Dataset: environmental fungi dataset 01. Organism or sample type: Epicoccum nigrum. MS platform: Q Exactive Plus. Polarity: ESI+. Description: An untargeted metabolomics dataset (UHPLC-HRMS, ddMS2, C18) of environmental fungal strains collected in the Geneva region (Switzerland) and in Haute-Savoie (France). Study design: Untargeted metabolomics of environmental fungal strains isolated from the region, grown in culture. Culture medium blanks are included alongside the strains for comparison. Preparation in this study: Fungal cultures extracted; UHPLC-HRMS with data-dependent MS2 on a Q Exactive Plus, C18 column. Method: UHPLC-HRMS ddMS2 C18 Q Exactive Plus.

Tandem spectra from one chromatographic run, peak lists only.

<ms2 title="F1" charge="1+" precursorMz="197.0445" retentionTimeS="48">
<Mz>197.0445 179.0339 151.0390 133.0287 123.0444 111.0921 105.0340 95.0496 67.0550 55.0551</Mz>
<i>0.698 1.000 0.853 0.045 0.083 0.049 0.048 0.115 0.047 0.041</i>
</ms2>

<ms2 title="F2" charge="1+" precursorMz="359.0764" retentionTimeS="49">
<Mz>359.0760 341.0656 331.0811 313.0707 303.0862 285.0759 275.0561 257.0806 239.0713 211.0753 193.0509 181.0498 180.0416 179.0339 151.0391 139.0391 91.0581 73.0475</Mz>
<i>1.000 0.092 0.634 0.280 0.128 0.199 0.084 0.126 0.055 0.089 0.098 0.191 0.345 0.243 0.080 0.055 0.133 0.078</i>
</ms2>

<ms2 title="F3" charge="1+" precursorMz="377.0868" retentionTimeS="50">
<Mz>359.0764 331.0814 197.0445 181.0496 179.0339 151.0390</Mz>
<i>0.139 0.044 1.000 0.208 0.337 0.464</i>
</ms2>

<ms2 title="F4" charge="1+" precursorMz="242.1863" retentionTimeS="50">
<Mz>242.1862 225.1597 197.1648 152.1434 141.1022 129.1022 113.1077 113.0348 112.0761 86.0970 85.0403 84.0814</Mz>
<i>1.000 0.942 0.113 0.064 0.144 0.047 0.125 0.038 0.081 0.123 0.088 0.211</i>
</ms2>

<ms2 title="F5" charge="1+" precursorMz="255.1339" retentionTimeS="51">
<Mz>237.1233 219.1127 176.1068 175.1230 158.0965 148.1121 120.0812 94.0657 84.0815 82.0658</Mz>
<i>0.130 0.076 0.059 1.000 0.114 0.650 0.046 0.113 0.162 0.062</i>
</ms2>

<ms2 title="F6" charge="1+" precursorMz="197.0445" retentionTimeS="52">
<Mz>197.0445 179.0338 151.0390 123.0444 105.0339 95.0497 67.0550</Mz>
<i>0.760 1.000 0.878 0.064 0.047 0.101 0.057</i>
</ms2>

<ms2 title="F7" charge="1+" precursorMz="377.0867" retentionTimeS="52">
<Mz>359.0765 331.0819 197.0444 181.0496 179.0339 151.0391</Mz>
<i>0.126 0.040 1.000 0.198 0.336 0.406</i>
</ms2>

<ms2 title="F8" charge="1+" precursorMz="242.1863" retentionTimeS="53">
<Mz>242.1863 225.1598 197.1646 152.1434 141.1023 129.1024 113.1076 113.0347 112.0761 86.0970 85.0403 84.0814 69.0706</Mz>
<i>1.000 0.919 0.112 0.068 0.144 0.044 0.105 0.047 0.070 0.139 0.090 0.210 0.042</i>
</ms2>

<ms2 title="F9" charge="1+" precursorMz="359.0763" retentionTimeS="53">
<Mz>359.0764 341.0655 331.0812 313.0705 303.0865 285.0752 275.0534 267.0655 257.0818 239.0701 211.0759 193.0502 181.0495 180.0418 179.0339 151.0390 91.0581 73.0476</Mz>
<i>1.000 0.084 0.558 0.228 0.110 0.181 0.055 0.060 0.119 0.057 0.082 0.075 0.177 0.356 0.234 0.111 0.149 0.077</i>
</ms2>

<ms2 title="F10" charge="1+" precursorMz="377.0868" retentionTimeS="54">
<Mz>359.0762 197.0446 181.0499 179.0340 151.0391</Mz>
<i>0.145 1.000 0.210 0.323 0.449</i>
</ms2>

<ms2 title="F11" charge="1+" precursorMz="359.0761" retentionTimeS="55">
<Mz>359.0765 341.0635 331.0814 313.0706 303.0869 285.0764 275.0555 257.0811 211.0758 193.0499 181.0495 180.0417 179.0338 153.0544 151.0393 139.0389 91.0581 73.0476</Mz>
<i>1.000 0.130 0.542 0.221 0.156 0.177 0.041 0.128 0.126 0.093 0.188 0.410 0.257 0.043 0.096 0.068 0.225 0.091</i>
</ms2>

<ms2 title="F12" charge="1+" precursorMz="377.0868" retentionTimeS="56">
<Mz>359.0756 331.0814 197.0445 181.0494 179.0340 151.0391</Mz>
<i>0.161 0.047 1.000 0.225 0.348 0.513</i>
</ms2>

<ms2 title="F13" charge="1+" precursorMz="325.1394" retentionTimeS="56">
<Mz>325.1393 279.1340 196.0605 84.0814</Mz>
<i>0.445 0.133 0.114 1.000</i>
</ms2>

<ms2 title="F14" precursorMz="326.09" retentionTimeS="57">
<Mz>326.0868 308.0764 280.0817 262.0708 234.0761 206.0814 196.0600 179.0340 151.0392 85.0847 84.0815</Mz>
<i>0.222 0.153 0.670 0.104 1.000 0.050 0.050 0.207 0.047 0.059 0.119</i>
</ms2>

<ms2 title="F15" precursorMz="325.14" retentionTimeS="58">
<Mz>325.1396 279.1342 196.0606 84.0815</Mz>
<i>0.498 0.131 0.102 1.000</i>
</ms2>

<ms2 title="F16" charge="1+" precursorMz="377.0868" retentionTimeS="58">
<Mz>359.0760 197.0445 181.0496 179.0339 151.0391 65.9732</Mz>
<i>0.137 1.000 0.182 0.301 0.428 0.052</i>
</ms2>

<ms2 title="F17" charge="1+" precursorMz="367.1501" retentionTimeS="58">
<Mz>367.1487 349.1395 332.1126 331.1290 276.1226 271.1081 258.1125 229.0973 202.0864 188.0706 168.0806 156.0810 146.0602 144.0806 132.0810 130.0653 118.0654 66.0034</Mz>
<i>0.341 1.000 0.223 0.174 0.144 0.085 0.116 0.631 0.081 0.360 0.078 0.268 0.374 0.247 0.133 0.215 0.223 0.148</i>
</ms2>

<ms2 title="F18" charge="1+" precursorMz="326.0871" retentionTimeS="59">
<Mz>326.0871 308.0765 280.0816 262.0711 234.0761 179.0340 151.0390 84.0815</Mz>
<i>0.250 0.172 0.627 0.098 1.000 0.202 0.044 0.044</i>
</ms2>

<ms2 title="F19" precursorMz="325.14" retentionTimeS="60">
<Mz>325.1395 279.1340 233.0649 196.0605 84.0815</Mz>
<i>0.495 0.148 0.057 0.106 1.000</i>
</ms2>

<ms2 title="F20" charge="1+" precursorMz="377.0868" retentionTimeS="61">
<Mz>359.0769 197.0445 181.0496 179.0340 151.0389 65.9721</Mz>
<i>0.116 1.000 0.191 0.353 0.413 0.080</i>
</ms2>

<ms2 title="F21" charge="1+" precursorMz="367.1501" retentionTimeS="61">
<Mz>367.1502 349.1393 332.1142 331.1297 276.1237 258.1141 229.0973 218.0662 188.0706 183.0919 170.0602 168.0812 156.0807 146.0604 144.0809 132.0807 130.0654 118.0653</Mz>
<i>0.381 1.000 0.218 0.170 0.155 0.100 0.587 0.103 0.282 0.095 0.109 0.057 0.200 0.385 0.257 0.134 0.162 0.220</i>
</ms2>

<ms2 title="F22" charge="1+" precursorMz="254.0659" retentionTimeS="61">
<Mz>254.0659 208.0605 195.1129 179.0339 151.0392</Mz>
<i>0.285 1.000 0.169 0.371 0.093</i>
</ms2>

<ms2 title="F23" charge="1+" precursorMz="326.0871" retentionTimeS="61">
<Mz>326.0870 308.0765 280.0817 262.0713 234.0761 206.0819 196.0610 179.0339 151.0387</Mz>
<i>0.260 0.173 0.679 0.087 1.000 0.046 0.046 0.184 0.040</i>
</ms2>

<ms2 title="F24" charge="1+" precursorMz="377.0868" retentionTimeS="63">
<Mz>359.0762 331.0817 197.0445 181.0496 179.0338 151.0390</Mz>
<i>0.149 0.050 1.000 0.212 0.338 0.436</i>
</ms2>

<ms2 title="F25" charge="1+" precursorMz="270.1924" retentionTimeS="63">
<Mz>270.1925 253.1664 211.1441 183.1493 166.1225 141.1021 138.1277 98.0605 86.0970 71.0498 70.0660 66.0046 66.0008</Mz>
<i>1.000 0.078 0.369 0.155 0.057 0.030 0.051 0.176 0.050 0.025 0.038 0.016 0.032</i>
</ms2>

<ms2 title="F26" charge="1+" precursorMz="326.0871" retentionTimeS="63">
<Mz>326.0871 308.0764 280.0816 262.0710 234.0760 206.0806 196.0604 179.0338 151.0391</Mz>
<i>0.257 0.164 0.661 0.102 1.000 0.044 0.042 0.191 0.042</i>
</ms2>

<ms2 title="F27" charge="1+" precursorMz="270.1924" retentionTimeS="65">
<Mz>270.1925 253.1661 211.1442 183.1492 166.1227 141.1024 138.1280 113.1076 98.0605 86.0970 85.0403 71.0499 70.0659 60.0564</Mz>
<i>1.000 0.094 0.365 0.156 0.052 0.025 0.040 0.019 0.165 0.057 0.016 0.018 0.029 0.018</i>
</ms2>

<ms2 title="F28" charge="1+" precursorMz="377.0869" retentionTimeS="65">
<Mz>359.0763 197.0446 181.0495 179.0340 151.0391 65.9998</Mz>
<i>0.133 1.000 0.211 0.348 0.476 0.045</i>
</ms2>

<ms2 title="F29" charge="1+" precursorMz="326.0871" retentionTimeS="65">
<Mz>326.0871 308.0765 280.0816 262.0709 234.0760 196.0606 179.0339 151.0392</Mz>
<i>0.230 0.180 0.702 0.095 1.000 0.042 0.191 0.042</i>
</ms2>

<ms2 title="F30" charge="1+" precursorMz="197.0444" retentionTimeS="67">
<Mz>197.0445 179.0811 179.0339 151.0390 123.0443 95.0497</Mz>
<i>0.860 0.044 1.000 0.902 0.044 0.044</i>
</ms2>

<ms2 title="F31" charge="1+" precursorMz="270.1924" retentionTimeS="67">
<Mz>270.1926 253.1658 211.1442 183.1492 166.1229 141.1022 138.1279 113.1078 110.0603 98.0606 86.0971 85.0404 71.0499 70.0660 65.9385</Mz>
<i>1.000 0.086 0.346 0.170 0.036 0.022 0.039 0.024 0.027 0.180 0.061 0.018 0.016 0.029 0.022</i>
</ms2>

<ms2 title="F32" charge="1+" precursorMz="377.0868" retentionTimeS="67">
<Mz>359.0769 197.0445 181.0496 179.0340 151.0391</Mz>
<i>0.121 1.000 0.235 0.322 0.469</i>
</ms2>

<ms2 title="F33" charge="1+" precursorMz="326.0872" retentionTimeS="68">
<Mz>326.0870 308.0766 280.0816 262.0716 234.0761 179.0339</Mz>
<i>0.251 0.193 0.701 0.101 1.000 0.221</i>
</ms2>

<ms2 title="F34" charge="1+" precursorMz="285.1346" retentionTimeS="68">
<Mz>285.1346 268.9772 268.1088 257.1395 212.1183 166.0613 120.0810 110.0717 93.0450 83.0610 82.0532</Mz>
<i>1.000 0.045 0.041 0.097 0.113 0.065 0.146 0.452 0.038 0.077 0.072</i>
</ms2>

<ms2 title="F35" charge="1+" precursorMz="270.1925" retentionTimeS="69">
<Mz>270.1925 253.1657 211.1441 183.1493 166.1230 141.1019 138.1281 113.1077 110.0604 98.0606 86.0971 85.0403 70.0659 65.9375</Mz>
<i>1.000 0.097 0.361 0.161 0.038 0.030 0.037 0.027 0.018 0.170 0.048 0.021 0.034 0.019</i>
</ms2>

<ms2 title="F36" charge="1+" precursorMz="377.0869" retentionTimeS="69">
<Mz>359.0757 197.0445 181.0495 179.0338 151.0391</Mz>
<i>0.163 1.000 0.226 0.328 0.449</i>
</ms2>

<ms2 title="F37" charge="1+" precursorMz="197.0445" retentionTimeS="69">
<Mz>197.0445 179.0340 151.0391 123.0444</Mz>
<i>1.000 0.980 0.841 0.049</i>
</ms2>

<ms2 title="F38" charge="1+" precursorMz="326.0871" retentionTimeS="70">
<Mz>326.0875 308.0769 280.0816 262.0703 234.0761 179.0339</Mz>
<i>0.250 0.162 0.668 0.099 1.000 0.230</i>
</ms2>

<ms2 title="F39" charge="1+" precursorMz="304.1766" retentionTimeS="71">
<Mz>304.1767 287.1504 245.1284 244.1442 217.1335 200.1072 175.0864 172.1119 130.0655 120.0810 98.0605 91.0547 70.0658 66.9530</Mz>
<i>1.000 0.071 0.406 0.021 0.109 0.084 0.024 0.026 0.023 0.089 0.167 0.093 0.033 0.017</i>
</ms2>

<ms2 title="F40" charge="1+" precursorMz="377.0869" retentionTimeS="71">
<Mz>359.0763 197.0445 181.0495 179.0340 151.0391</Mz>
<i>0.132 1.000 0.213 0.339 0.470</i>
</ms2>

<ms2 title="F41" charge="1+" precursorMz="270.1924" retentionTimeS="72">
<Mz>270.1924 253.1660 242.1967 211.1441 183.1491 166.1228 141.1023 138.1276 113.1075 110.0603 98.0605 86.0970 85.0402 70.0658 67.0551 60.0563</Mz>
<i>1.000 0.073 0.017 0.376 0.164 0.036 0.032 0.033 0.023 0.022 0.180 0.050 0.018 0.031 0.016 0.020</i>
</ms2>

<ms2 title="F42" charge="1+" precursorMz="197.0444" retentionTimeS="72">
<Mz>197.0446 179.0339 151.0390 95.0499 67.0550</Mz>
<i>0.847 1.000 0.855 0.043 0.049</i>
</ms2>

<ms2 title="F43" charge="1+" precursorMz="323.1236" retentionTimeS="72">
<Mz>323.1240 306.0972 305.1132 288.0878 196.0606 179.0335 151.0392 128.0708 110.0603 84.0814 82.0658 56.0503</Mz>
<i>0.190 0.079 1.000 0.082 0.576 0.154 0.096 0.089 0.075 0.764 0.472 0.109</i>
</ms2>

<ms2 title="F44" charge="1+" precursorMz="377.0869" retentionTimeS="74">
<Mz>359.0762 197.0445 181.0495 179.0339 151.0390</Mz>
<i>0.155 1.000 0.246 0.326 0.468</i>
</ms2>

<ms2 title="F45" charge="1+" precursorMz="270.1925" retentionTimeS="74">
<Mz>270.1924 253.1647 211.1441 183.1492 166.1227 141.1024 138.1278 113.1076 110.0603 98.0606 86.0969 70.0659 67.0541</Mz>
<i>1.000 0.063 0.355 0.165 0.017 0.033 0.042 0.034 0.015 0.167 0.048 0.062 0.028</i>
</ms2>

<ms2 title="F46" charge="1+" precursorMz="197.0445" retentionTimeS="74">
<Mz>197.0445 179.0339 151.0390 123.0442 95.0499 67.0550</Mz>
<i>1.000 0.924 0.847 0.045 0.039 0.042</i>
</ms2>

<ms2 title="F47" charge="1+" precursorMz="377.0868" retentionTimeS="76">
<Mz>359.0764 197.0445 181.0497 179.0339 151.0390</Mz>
<i>0.154 1.000 0.199 0.286 0.442</i>
</ms2>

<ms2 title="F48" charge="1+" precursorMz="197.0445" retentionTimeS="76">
<Mz>197.0445 179.0339 151.0390 95.0497</Mz>
<i>1.000 0.837 0.741 0.038</i>
</ms2>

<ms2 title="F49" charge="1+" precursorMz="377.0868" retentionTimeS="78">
<Mz>359.0763 197.0444 181.0495 179.0338 151.0390</Mz>
<i>0.121 1.000 0.225 0.286 0.439</i>
</ms2>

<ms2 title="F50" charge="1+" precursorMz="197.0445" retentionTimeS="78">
<Mz>197.0445 179.0339 151.0390 123.0443 95.0496 67.0549</Mz>
<i>1.000 0.779 0.766 0.040 0.038 0.041</i>
</ms2>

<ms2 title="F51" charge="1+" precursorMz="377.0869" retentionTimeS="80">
<Mz>359.0766 197.0444 181.0496 179.0338 151.0390</Mz>
<i>0.127 1.000 0.232 0.316 0.410</i>
</ms2>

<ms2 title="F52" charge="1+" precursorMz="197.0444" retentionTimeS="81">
<Mz>197.0445 179.0339 151.0390 95.0497 67.0550</Mz>
<i>0.995 1.000 0.898 0.041 0.042</i>
</ms2>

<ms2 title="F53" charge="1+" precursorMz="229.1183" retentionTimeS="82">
<Mz>229.1190 211.1077 201.1232 169.0971 141.1022 116.0709 113.1076 113.0350 96.0813 86.0970 85.0403 70.0659 69.0706</Mz>
<i>0.094 1.000 0.041 0.151 0.559 0.542 0.139 0.086 0.063 0.418 0.219 0.122 0.088</i>
</ms2>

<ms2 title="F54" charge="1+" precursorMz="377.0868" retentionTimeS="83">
<Mz>359.0751 331.0817 197.0445 181.0495 179.0339 151.0390</Mz>
<i>0.102 0.044 1.000 0.233 0.340 0.435</i>
</ms2>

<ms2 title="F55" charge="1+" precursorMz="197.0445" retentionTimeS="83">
<Mz>197.0445 179.0339 151.0390 123.0444 95.0496</Mz>
<i>0.971 1.000 0.852 0.050 0.055</i>
</ms2>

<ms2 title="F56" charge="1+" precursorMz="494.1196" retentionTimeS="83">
<Mz>494.1189 316.0926 315.0848 314.0757 271.0946 270.0869 82.0532</Mz>
<i>0.787 0.072 1.000 0.097 0.192 0.137 0.059</i>
</ms2>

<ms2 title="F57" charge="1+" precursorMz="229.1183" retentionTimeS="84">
<Mz>229.1190 211.1077 169.0971 158.9765 141.1022 116.0709 113.1076 113.0350 96.0813 86.0970 85.0402 70.0659 69.0706 66.0026</Mz>
<i>0.070 0.839 0.110 0.053 0.489 1.000 0.117 0.070 0.057 0.669 0.189 0.237 0.083 0.045</i>
</ms2>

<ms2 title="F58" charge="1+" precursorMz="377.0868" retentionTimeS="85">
<Mz>359.0758 197.0443 181.0495 179.0338 151.0389</Mz>
<i>0.116 1.000 0.245 0.320 0.436</i>
</ms2>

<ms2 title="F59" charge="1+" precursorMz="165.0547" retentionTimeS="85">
<Mz>165.0547 137.0598 109.0651 91.0548 81.0705 79.0549</Mz>
<i>0.294 1.000 0.111 0.049 0.087 0.086</i>
</ms2>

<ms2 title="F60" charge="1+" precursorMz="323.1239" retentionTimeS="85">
<Mz>323.1242 305.1132 196.0603 128.0707 84.0814 82.0659</Mz>
<i>0.165 0.056 0.115 0.099 1.000 0.058</i>
</ms2>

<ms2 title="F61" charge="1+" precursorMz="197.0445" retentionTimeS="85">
<Mz>197.0445 179.0339 151.0390 123.0441 95.0497</Mz>
<i>0.959 1.000 0.923 0.043 0.045</i>
</ms2>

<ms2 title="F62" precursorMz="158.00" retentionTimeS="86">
<Mz>139.0179 125.0027 106.9924 97.0081 78.9977</Mz>
<i>0.046 1.000 0.276 0.498 0.159</i>
</ms2>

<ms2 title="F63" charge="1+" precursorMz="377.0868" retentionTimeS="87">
<Mz>359.0754 331.0813 197.0445 181.0495 179.0339 151.0390</Mz>
<i>0.127 0.045 1.000 0.229 0.349 0.509</i>
</ms2>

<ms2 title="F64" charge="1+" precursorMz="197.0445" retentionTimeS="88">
<Mz>197.0444 179.0339 151.0390 123.0440</Mz>
<i>0.954 1.000 0.877 0.043</i>
</ms2>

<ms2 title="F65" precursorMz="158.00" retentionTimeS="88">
<Mz>139.0182 125.0027 106.9923 97.0081 78.9977</Mz>
<i>0.046 1.000 0.250 0.471 0.140</i>
</ms2>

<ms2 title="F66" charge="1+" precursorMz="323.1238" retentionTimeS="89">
<Mz>323.1238 306.0973 305.1131 291.0974 288.0866 261.1237 230.0811 222.0762 202.0864 196.0604 179.0338 151.0394 128.0708 110.0603 84.0814 82.0658 65.9377 56.0504</Mz>
<i>0.661 0.071 1.000 0.198 0.105 0.043 0.128 0.048 0.060 0.591 0.174 0.094 0.090 0.066 0.960 0.461 0.061 0.132</i>
</ms2>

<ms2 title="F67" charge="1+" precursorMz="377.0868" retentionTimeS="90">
<Mz>359.0765 197.0445 181.0495 179.0339 151.0390</Mz>
<i>0.142 1.000 0.207 0.316 0.424</i>
</ms2>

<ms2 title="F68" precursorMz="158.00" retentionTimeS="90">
<Mz>125.0027 106.9923 97.0081 78.9977</Mz>
<i>1.000 0.280 0.494 0.147</i>
</ms2>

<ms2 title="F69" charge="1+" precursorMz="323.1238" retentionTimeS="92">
<Mz>323.1236 306.0970 305.1132 300.0616 291.0978 288.0859 261.1231 230.0814 196.0605 179.0338 151.0388 128.0709 110.0604 84.0814 82.0658 70.0658 65.9385 56.0504</Mz>
<i>0.744 0.048 1.000 0.075 0.120 0.082 0.044 0.077 0.533 0.181 0.070 0.104 0.055 0.982 0.388 0.064 0.086 0.135</i>
</ms2>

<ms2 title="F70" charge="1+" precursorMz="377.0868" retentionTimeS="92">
<Mz>359.0764 331.0796 197.0444 181.0495 179.0338 151.0390</Mz>
<i>0.130 0.040 1.000 0.200 0.342 0.500</i>
</ms2>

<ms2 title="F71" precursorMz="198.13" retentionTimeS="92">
<Mz>198.1318 180.0371 174.9852 170.1372 165.0247 155.0771 152.0423 142.1427 125.1157 105.0036 101.0795 99.0637 98.0605 73.0848 72.0815 71.0692 70.0659 55.0549</Mz>
<i>1.000 0.207 0.074 0.102 0.022 0.024 0.143 0.038 0.051 0.032 0.021 0.068 0.084 0.173 0.283 0.101 0.183 0.022</i>
</ms2>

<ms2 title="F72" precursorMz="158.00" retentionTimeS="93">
<Mz>139.0182 125.0027 106.9923 97.0081 78.9977</Mz>
<i>0.047 1.000 0.275 0.499 0.149</i>
</ms2>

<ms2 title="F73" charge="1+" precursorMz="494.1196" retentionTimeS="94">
<Mz>494.1192 315.0847 314.0771 286.0820 271.0947 270.0877 242.0919 214.0974 196.0869 186.1027 169.0757 82.0531 81.0452</Mz>
<i>1.000 0.720 0.547 0.065 0.152 0.132 0.077 0.129 0.031 0.114 0.030 0.044 0.031</i>
</ms2>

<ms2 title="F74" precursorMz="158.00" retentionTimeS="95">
<Mz>139.0182 125.0026 106.9923 97.0080 78.9976</Mz>
<i>0.041 1.000 0.260 0.478 0.140</i>
</ms2>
